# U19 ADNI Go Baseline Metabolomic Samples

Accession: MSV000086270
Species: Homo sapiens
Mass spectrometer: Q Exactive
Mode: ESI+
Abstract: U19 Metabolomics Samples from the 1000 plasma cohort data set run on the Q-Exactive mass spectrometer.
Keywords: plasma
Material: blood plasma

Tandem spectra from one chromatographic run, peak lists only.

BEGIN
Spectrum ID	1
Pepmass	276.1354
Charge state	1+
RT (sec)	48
- 52.079, 0.049
- 57.071, 0.092
- 80.948, 0.143
- 90.977, 0.052
- 100.112, 1.000
- 151.110, 0.050
- 158.979, 0.051
- 179.933, 0.058
- 184.053, 0.105
- 248.939, 0.050
- 253.880, 0.083
- 254.804, 0.054
- 255.997, 0.054
- 276.136, 0.222
END

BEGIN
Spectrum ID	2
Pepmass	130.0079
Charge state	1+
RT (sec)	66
- 71.930, 0.082
- 72.938, 0.126
- 74.024, 0.065
- 77.999, 0.067
- 78.998, 0.089
- 84.045, 0.190
- 84.081, 0.117
- 85.065, 0.035
- 86.007, 0.061
- 86.060, 0.030
- 86.097, 0.053
- 87.004, 1.000
- 88.005, 0.099
- 88.024, 0.095
- 88.076, 0.029
- 88.953, 0.047
- 89.940, 0.070
- 90.948, 0.030
- 96.010, 0.086
- 97.008, 0.347
- 102.022, 0.043
- 107.001, 0.043
- 107.951, 0.189
- 111.968, 0.028
- 113.964, 0.768
- 115.964, 0.036
- 120.023, 0.110
- 125.961, 0.111
END

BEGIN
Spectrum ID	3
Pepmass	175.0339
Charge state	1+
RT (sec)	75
- 55.935, 0.242
- 62.982, 0.046
- 74.926, 0.044
- 88.969, 0.143
- 90.948, 0.147
- 92.901, 0.083
- 92.950, 0.052
- 97.008, 0.278
- 106.992, 0.662
- 107.951, 0.139
- 114.972, 0.105
- 118.086, 0.050
- 125.002, 1.000
- 125.961, 0.066
- 128.951, 0.815
- 133.926, 0.106
- 134.003, 0.106
- 135.945, 0.320
- 136.094, 0.043
- 146.060, 0.115
- 146.961, 0.212
- 148.018, 0.063
- 151.937, 0.169
- 153.956, 0.084
- 158.002, 0.375
- 158.961, 0.105
- 166.029, 0.058
- 175.034, 0.527
END

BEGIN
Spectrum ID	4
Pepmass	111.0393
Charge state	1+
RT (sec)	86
- 56.050, 0.068
- 56.966, 0.048
- 69.045, 0.028
- 70.066, 0.072
- 70.942, 0.094
- 72.938, 0.056
- 77.999, 0.059
- 78.930, 0.031
- 79.018, 0.047
- 81.049, 0.034
- 82.066, 0.042
- 84.081, 0.116
- 87.004, 1.000
- 87.994, 0.034
- 88.005, 0.241
- 88.024, 0.077
- 88.953, 0.033
- 88.991, 0.039
- 89.002, 0.102
- 90.948, 0.044
- 94.029, 0.055
- 96.010, 0.173
- 97.010, 0.146
- 98.007, 0.084
- 100.025, 0.085
- 105.003, 0.163
- 106.004, 0.047
END

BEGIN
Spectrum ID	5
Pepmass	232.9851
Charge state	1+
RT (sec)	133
- 55.890, 0.028
- 58.033, 0.028
- 101.125, 0.032
- 113.964, 0.050
- 125.936, 0.099
- 136.968, 0.037
- 142.931, 0.037
- 153.028, 1.000
- 154.032, 0.064
- 164.920, 0.051
- 232.985, 0.794
END

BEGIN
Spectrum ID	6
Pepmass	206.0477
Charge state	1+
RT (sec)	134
- 80.016, 0.056
- 80.948, 0.057
- 84.960, 1.000
- 87.891, 0.058
- 95.028, 0.071
- 116.053, 0.079
- 125.986, 0.243
- 143.997, 0.417
- 167.934, 0.060
- 170.825, 0.060
END

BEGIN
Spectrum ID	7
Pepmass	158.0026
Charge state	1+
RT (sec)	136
- 55.935, 0.356
- 70.066, 0.049
- 72.081, 0.125
- 72.938, 0.164
- 78.997, 0.127
- 88.969, 0.075
- 90.948, 0.162
- 90.977, 0.104
- 95.086, 0.026
- 97.008, 0.404
- 98.097, 0.088
- 106.992, 0.801
- 107.951, 0.104
- 111.968, 0.051
- 113.964, 0.821
- 114.972, 0.042
- 125.002, 1.000
- 125.961, 0.044
- 128.951, 0.564
- 129.979, 0.026
- 131.974, 0.276
- 135.945, 0.246
- 141.138, 0.032
- 141.958, 0.062
- 146.961, 0.213
- 148.018, 0.026
- 149.985, 0.040
- 153.955, 0.072
END

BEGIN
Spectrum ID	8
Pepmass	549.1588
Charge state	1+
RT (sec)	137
- 59.050, 1.000
- 82.917, 0.058
- 85.029, 0.058
- 97.991, 0.082
- 125.060, 0.216
- 129.928, 0.062
- 167.217, 0.069
- 222.006, 0.458
- 280.047, 0.224
- 338.089, 0.458
- 339.093, 0.161
- 401.311, 0.074
- 537.412, 0.092
END

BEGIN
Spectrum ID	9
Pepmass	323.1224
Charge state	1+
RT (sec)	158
- 80.948, 0.128
- 86.944, 0.058
- 105.879, 0.062
- 107.967, 0.057
- 128.953, 0.142
- 147.174, 0.059
- 249.295, 0.072
- 316.274, 0.063
- 323.123, 1.000
END

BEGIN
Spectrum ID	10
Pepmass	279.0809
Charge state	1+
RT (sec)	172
- 77.037, 0.077
- 80.948, 0.894
- 82.945, 0.314
- 90.977, 0.183
- 111.905, 0.064
- 144.927, 0.086
- 149.023, 0.359
- 152.922, 0.064
- 162.986, 0.067
- 182.915, 0.065
- 201.046, 0.091
- 215.148, 0.070
- 219.057, 1.000
END

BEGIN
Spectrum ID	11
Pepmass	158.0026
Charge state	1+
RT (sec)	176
- 55.935, 0.311
- 70.066, 0.081
- 72.081, 0.283
- 72.938, 0.128
- 78.997, 0.161
- 88.969, 0.081
- 90.948, 0.132
- 90.977, 0.473
- 97.008, 0.466
- 98.097, 0.197
- 100.112, 0.033
- 106.992, 0.939
- 107.951, 0.094
- 111.969, 0.074
- 113.964, 0.683
- 114.972, 0.038
- 115.980, 0.041
- 125.002, 1.000
- 125.961, 0.051
- 128.951, 0.490
- 130.008, 0.039
- 131.974, 0.276
- 135.945, 0.239
- 141.958, 0.035
- 146.961, 0.152
- 149.984, 0.034
- 153.956, 0.086
- 158.003, 0.047
END

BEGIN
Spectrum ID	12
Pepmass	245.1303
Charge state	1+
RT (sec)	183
- 57.071, 0.039
- 124.087, 0.048
- 153.028, 0.025
- 168.057, 0.010
- 169.060, 0.017
- 170.054, 1.000
- 171.057, 0.236
- 172.061, 0.013
- 188.065, 0.188
- 189.068, 0.049
- 245.130, 0.058
END

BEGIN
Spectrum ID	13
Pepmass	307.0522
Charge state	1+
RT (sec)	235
- 73.914, 0.057
- 76.051, 0.053
- 78.953, 0.069
- 80.948, 0.170
- 82.945, 0.094
- 83.086, 0.056
- 90.977, 0.566
- 128.953, 0.069
- 180.968, 0.066
- 232.035, 0.058
- 236.211, 0.077
- 263.063, 0.200
- 307.052, 1.000
END

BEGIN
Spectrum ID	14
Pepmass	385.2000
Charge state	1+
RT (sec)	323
- 90.977, 0.464
- 133.065, 1.000
- 134.068, 0.131
- 212.820, 0.075
- 317.205, 0.171
- 353.799, 0.057
- 377.900, 0.064
END

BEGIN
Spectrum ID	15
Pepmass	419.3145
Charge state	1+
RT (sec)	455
- 57.071, 0.402
- 58.074, 0.012
- 62.013, 0.012
- 70.950, 0.013
- 71.086, 1.000
- 72.089, 0.047
- 85.102, 0.490
- 86.105, 0.038
- 126.972, 0.014
- 127.148, 0.023
- 136.004, 0.013
- 149.023, 0.816
- 150.026, 0.100
- 167.033, 0.023
- 173.079, 0.015
- 244.269, 0.015
- 293.864, 0.018
- 359.935, 0.015
- 369.662, 0.015
END

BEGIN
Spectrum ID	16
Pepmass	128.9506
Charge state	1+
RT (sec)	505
- 59.061, 0.012
- 72.938, 0.011
- 74.024, 0.015
- 77.999, 0.100
- 82.066, 0.014
- 84.045, 0.021
- 84.081, 0.046
- 85.040, 0.011
- 86.007, 0.059
- 87.004, 1.000
- 87.056, 0.021
- 88.953, 0.051
- 96.010, 0.129
- 98.014, 0.014
- 100.025, 0.012
- 106.963, 0.012
- 110.020, 0.012
- 111.968, 0.050
- 112.967, 0.043
- 113.964, 0.780
END
